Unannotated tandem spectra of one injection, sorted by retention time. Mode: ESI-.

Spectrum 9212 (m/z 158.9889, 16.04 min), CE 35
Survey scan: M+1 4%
strong (>30%): 59.0135
weak (<5%): 61.0177

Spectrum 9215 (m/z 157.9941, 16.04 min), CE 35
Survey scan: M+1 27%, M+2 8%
strong (>30%): 59.0135 60.0168

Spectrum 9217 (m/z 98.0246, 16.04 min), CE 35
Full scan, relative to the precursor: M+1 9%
strong (>30%): 54.7775 79.6046 82.3350 82.6196 84.5679 88.8319 91.8646 92.2133 92.4770

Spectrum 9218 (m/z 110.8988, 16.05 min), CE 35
strong (>30%): 55.8447 56.2321 78.2599 85.5599

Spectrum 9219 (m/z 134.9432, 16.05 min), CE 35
strong (>30%): 59.0135 62.0825 70.0489 98.9954 99.9254 125.9309

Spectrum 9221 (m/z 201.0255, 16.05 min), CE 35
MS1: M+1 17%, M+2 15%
strong (>30%): 59.0135
medium (5-30%): 52.1610 52.1633 62.1340 81.2127 81.2163 85.8829 90.2898 93.4237 116.8347 122.7225 129.5643 171.4514 171.9962

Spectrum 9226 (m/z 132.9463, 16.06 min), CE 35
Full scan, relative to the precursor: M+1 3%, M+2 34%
strong (>30%): 59.0135
medium (5-30%): 56.0017 71.0133

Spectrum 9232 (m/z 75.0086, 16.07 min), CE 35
strong (>30%): 75.0082
medium (5-30%): 50.1594 51.3225 58.2077 59.3240 60.2548

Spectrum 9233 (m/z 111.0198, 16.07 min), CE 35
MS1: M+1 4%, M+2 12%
strong (>30%): 53.5454 76.6012 79.1817 79.4146 87.7512 90.9723 96.1819 111.0196

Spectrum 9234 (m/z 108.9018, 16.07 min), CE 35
strong (>30%): 62.2095 70.5890

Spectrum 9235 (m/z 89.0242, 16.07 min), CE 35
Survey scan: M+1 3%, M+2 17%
strong (>30%): 66.4711 89.0238

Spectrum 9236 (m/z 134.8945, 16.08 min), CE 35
strong (>30%): 59.0133 99.9253 134.8941
medium (5-30%): 58.0645 88.9771 99.8567

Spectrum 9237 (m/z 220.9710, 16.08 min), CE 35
strong (>30%): 59.0134 173.5545 205.1227
medium (5-30%): 50.2056 51.4480 53.1154 56.7079 75.5244 81.5560 82.5926 98.3798 116.1595 123.4000

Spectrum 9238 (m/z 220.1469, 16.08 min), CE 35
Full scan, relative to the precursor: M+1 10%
strong (>30%): 205.1228 220.1465
medium (5-30%): 50.8977 59.0135 148.0525 166.9834 175.9129 194.2090

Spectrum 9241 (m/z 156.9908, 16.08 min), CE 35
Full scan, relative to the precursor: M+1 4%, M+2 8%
strong (>30%): 59.0135

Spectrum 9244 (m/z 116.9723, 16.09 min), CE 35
strong (>30%): 59.0134 75.0083 99.9254 104.5102
medium (5-30%): 50.3154 54.3053 94.7808 96.7322 97.7101 112.8226

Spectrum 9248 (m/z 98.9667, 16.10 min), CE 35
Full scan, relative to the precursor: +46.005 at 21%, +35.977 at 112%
strong (>30%): 60.9926
medium (5-30%): 53.0557 55.7313 59.1638 81.5522 90.6315 91.8969

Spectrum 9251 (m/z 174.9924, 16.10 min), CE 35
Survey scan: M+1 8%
strong (>30%): 59.0135
medium (5-30%): 52.0211 67.9919 69.0407 84.9520

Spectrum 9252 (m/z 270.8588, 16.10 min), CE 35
strong (>30%): 54.0614 111.0520 186.7907 191.1518

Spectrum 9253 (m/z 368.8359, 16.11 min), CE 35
strong (>30%): 54.9128 59.0135 64.9461 96.9158 101.9737 128.0350 169.0712 217.1298

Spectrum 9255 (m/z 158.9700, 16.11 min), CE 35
strong (>30%): 59.0135
medium (5-30%): 61.0176

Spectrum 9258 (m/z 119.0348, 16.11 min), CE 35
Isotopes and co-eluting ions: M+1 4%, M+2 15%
strong (>30%): 59.0135

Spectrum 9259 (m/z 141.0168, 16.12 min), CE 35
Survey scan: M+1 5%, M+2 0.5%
strong (>30%): 59.0135

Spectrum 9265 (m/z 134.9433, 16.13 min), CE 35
strong (>30%): 59.0133 99.9253 107.1267
medium (5-30%): 107.0680

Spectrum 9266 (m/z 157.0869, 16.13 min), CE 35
strong (>30%): 59.0135

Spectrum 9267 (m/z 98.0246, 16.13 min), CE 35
strong (>30%): 51.9564 59.4315 60.6120 74.7459 84.6665 85.8588

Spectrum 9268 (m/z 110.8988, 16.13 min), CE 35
strong (>30%): 52.4670 104.9848

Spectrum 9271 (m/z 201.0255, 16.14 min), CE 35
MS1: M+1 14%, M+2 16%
strong (>30%): 59.0135
medium (5-30%): 53.6007 82.1613 86.8017 102.7436 113.6583 120.8327 124.4250 142.0313 150.3899 162.5112 171.5296

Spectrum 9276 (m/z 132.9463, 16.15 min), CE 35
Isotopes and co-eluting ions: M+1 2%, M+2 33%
strong (>30%): 59.0135
medium (5-30%): 93.8686 120.0354 123.0391

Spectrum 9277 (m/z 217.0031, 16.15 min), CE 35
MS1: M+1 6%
strong (>30%): 59.0135
medium (5-30%): 158.0100 174.9920 217.0024

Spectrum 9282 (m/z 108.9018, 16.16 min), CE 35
strong (>30%): 55.7520 64.5036 65.0628 66.0108 103.9854 106.5755

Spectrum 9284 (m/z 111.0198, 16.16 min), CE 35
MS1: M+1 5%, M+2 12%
strong (>30%): 67.0145 67.0626 82.0029 111.0195

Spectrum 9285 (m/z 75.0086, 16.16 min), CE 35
strong (>30%): 75.0084
medium (5-30%): 51.1516 51.4493 57.7367 58.0722 71.0895

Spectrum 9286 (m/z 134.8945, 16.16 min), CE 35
strong (>30%): 59.0134 99.9253 107.0357 134.8940
medium (5-30%): 59.0785

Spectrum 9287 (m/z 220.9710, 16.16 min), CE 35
strong (>30%): 59.0134 100.8921 125.9946 140.1457 148.0527 187.9876 205.1225

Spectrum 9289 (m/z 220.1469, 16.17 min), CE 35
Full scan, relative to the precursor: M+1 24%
strong (>30%): 220.1466
medium (5-30%): 50.0348 59.0133 108.9379 111.0194 123.9093 166.9834 167.8811 205.1236

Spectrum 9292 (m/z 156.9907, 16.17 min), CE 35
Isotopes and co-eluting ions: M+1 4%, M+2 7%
strong (>30%): 59.0135

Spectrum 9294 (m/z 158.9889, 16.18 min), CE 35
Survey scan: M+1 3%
strong (>30%): 59.0135
medium (5-30%): 61.0176

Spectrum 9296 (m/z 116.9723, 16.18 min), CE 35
strong (>30%): 59.0134 64.9314 73.0290 75.0083 99.9253 111.9919

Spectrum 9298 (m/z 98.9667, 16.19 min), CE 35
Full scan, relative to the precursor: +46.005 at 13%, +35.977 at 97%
strong (>30%): 60.9926
medium (5-30%): 53.5056 56.8335 58.1069 58.1875 59.0134 59.1931 64.4654 64.7662 72.4270

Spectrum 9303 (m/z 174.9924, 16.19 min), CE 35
strong (>30%): 59.0134
medium (5-30%): 50.3329 54.2431 55.1728 70.5056 86.6236 91.5486 95.0622 100.4728 101.4918 115.3120 133.6313 172.6229

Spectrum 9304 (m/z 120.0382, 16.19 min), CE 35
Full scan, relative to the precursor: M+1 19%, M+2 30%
strong (>30%): 59.0135
medium (5-30%): 60.0168

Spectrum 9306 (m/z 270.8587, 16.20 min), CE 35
strong (>30%): 54.0585 56.9726 59.0134 66.9428 77.0840 132.9458 189.7719

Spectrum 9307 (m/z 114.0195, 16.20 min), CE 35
strong (>30%): 51.4628 52.5168 53.3192 55.7855 55.8499 56.3245 62.6963 63.2076 66.4188 69.6259 99.2683 105.8299

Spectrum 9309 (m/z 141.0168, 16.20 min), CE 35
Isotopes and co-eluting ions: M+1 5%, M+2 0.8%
strong (>30%): 59.0135

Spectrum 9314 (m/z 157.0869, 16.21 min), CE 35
strong (>30%): 59.0135

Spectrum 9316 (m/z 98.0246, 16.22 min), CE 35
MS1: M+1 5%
strong (>30%): 55.8340 58.6048 58.6715 65.0951 68.6490 68.7436 68.9320 69.5518 78.3312 81.1994 84.1759 85.8875

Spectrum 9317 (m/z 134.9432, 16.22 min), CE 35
strong (>30%): 59.0135 99.9252

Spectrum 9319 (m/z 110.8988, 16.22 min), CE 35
strong (>30%): 51.3933 51.8981 54.1397 76.3706 87.5083 108.3428

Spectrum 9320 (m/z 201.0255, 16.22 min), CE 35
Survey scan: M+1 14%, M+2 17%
strong (>30%): 59.0135
medium (5-30%): 51.4187 58.2179 69.5938 77.6181 91.7001 133.7719 173.5539

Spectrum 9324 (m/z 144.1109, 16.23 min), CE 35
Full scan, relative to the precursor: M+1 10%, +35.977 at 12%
strong (>30%): 52.9650 59.0134 61.9879 66.0215 78.0722

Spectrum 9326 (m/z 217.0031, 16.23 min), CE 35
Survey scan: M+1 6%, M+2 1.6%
strong (>30%): 59.0135 174.9918
medium (5-30%): 61.0237 101.0234 217.0022

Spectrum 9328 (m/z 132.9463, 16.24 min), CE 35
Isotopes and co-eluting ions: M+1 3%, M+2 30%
strong (>30%): 59.0135
medium (5-30%): 55.7581 56.3442 57.5502 57.7197 72.4823 78.4564 92.4605 105.7675 115.0031

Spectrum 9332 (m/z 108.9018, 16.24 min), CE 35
strong (>30%): 67.0296 69.4359 75.6545 86.2384 91.4372 99.1250

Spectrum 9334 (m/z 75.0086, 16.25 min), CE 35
strong (>30%): 62.2437 75.0083
medium (5-30%): 52.2502 53.5044 57.3047 57.4321 57.8312 66.0261

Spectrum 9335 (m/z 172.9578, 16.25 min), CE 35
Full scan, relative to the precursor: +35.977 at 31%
strong (>30%): 59.0134 76.9695 84.0631 142.8765 154.9470 160.9517 166.1392

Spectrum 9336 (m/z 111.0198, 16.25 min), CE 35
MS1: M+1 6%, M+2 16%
strong (>30%): 65.0583 77.9565 96.0003 111.0195

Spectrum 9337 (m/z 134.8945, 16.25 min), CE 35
strong (>30%): 59.0134 99.9253 134.8942
medium (5-30%): 75.1048 107.0357 110.8640 112.0668 115.1345

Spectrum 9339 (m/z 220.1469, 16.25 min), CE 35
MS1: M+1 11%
strong (>30%): 148.0523 205.1238 220.1466
medium (5-30%): 59.0134 64.9906 68.8922 128.8600 166.9830

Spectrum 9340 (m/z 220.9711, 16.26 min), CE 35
strong (>30%): 59.0134 65.9288 148.0522 161.8797 166.9832 185.2332 193.0876 205.1230

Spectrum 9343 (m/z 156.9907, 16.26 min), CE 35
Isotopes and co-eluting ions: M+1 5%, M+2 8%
strong (>30%): 59.0135

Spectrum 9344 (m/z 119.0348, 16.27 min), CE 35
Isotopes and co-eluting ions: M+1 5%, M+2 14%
strong (>30%): 59.0135

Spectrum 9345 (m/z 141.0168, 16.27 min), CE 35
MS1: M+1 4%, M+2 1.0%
strong (>30%): 59.0135

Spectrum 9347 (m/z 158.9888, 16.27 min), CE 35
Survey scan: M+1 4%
strong (>30%): 59.0135
medium (5-30%): 61.0176

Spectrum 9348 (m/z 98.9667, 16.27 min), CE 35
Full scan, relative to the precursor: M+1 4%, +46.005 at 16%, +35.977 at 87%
strong (>30%): 56.3023 59.0134 60.9926
medium (5-30%): 69.4815

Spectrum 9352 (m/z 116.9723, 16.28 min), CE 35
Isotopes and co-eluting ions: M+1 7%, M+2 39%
strong (>30%): 59.0134 73.0291 75.0083 99.9253

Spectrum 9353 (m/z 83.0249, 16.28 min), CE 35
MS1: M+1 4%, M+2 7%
strong (>30%): 50.9023 56.9187 65.0142 83.0245

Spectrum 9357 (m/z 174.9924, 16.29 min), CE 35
strong (>30%): 59.0135
medium (5-30%): 55.8153 57.2660 58.0662 66.3934 72.4118 85.3999 97.1556 109.7209 125.2068 165.6714

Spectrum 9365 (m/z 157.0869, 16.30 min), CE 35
strong (>30%): 59.0135

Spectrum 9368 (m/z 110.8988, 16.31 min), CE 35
strong (>30%): 50.2002 53.7111 69.8503 74.1362 89.7699

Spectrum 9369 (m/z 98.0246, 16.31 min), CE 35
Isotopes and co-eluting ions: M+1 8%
strong (>30%): 51.4385 58.2743 60.9928 61.7120 76.6790 93.8857 98.0242

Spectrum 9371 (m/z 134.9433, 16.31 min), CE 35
strong (>30%): 50.9074 59.0134 63.0478 99.9253

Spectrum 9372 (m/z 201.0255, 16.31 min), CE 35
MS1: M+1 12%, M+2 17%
strong (>30%): 59.0136
medium (5-30%): 83.8946 179.8637 194.8818

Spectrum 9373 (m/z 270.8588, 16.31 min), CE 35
strong (>30%): 54.9467 59.1558 66.4633 81.7671 97.7147 106.0110 146.2107 204.3444 211.2186 223.2944 249.5071

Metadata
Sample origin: Vibrio cholerae
Mass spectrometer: Thermo Fusion Orbitrap
Run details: strain: N16961 background; method: hilic neg; genotype: wild type; material: bacterial cells; sample source: Bacterial origin
Project: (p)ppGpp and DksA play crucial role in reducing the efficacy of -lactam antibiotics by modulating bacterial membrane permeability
